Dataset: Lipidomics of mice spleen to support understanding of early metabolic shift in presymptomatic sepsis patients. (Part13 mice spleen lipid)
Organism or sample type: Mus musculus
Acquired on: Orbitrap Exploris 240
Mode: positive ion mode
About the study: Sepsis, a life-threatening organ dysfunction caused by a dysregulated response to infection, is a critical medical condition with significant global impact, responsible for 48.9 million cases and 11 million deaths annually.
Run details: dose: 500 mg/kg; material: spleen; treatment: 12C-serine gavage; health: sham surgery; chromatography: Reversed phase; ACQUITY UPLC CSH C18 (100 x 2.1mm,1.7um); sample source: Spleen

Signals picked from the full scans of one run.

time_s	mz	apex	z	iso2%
858	278.843	7.7e5	-	-
858	1178.301	7.5e5	-	-
858	279.092	6.2e5	-	-
858	278.593	5.8e5	-	-
858	279.084	5.7e5	-	-
858	281.051	5.6e5	-	-
858	278.585	5.5e5	-	-
858	1459.313	5.0e5	-	-
858	1001.289	4.3e5	-	-
859	359.029	2.5e6	-	-
859	268.978	1.2e6	-	-
859	415.036	9.8e5	-	-
859	666.603	8.6e5	-	-
859	705.501	6.0e5	-	-
859	1390.288	4.5e5	-	-
860	1186.358	3.5e6	1	-
860	950.285	1.5e6	1	78
860	770.256	7.5e5	-	-
860	744.592	7.3e5	-	-
860	638.656	7.2e5	1	-
860	548.503	6.7e5	-	-
860	771.259	6.0e5	-	-
860	851.253	4.6e5	-	-
860	1010.323	2.2e6	1	89
860	1337.384	7.2e5	-	-
860	745.596	5.9e5	-	-
860	835.239	4.9e5	-	-
861	1280.303	1.7e6	1	-
861	1146.266	1.3e6	-	-
861	1160.285	1.2e6	-	-
861	1371.270	9.2e5	1	-
862	1355.363	1.7e6	-	-
862	1354.363	1.1e6	-	-
862	1159.290	9.8e5	-	-
862	1162.281	5.7e5	1	-
862	1339.388	5.2e5	-	-
862	1349.155	4.0e5	1	-
862	772.274	3.0e6	1	60
862	707.704	1.4e6	1	-
862	870.694	7.1e5	1	-
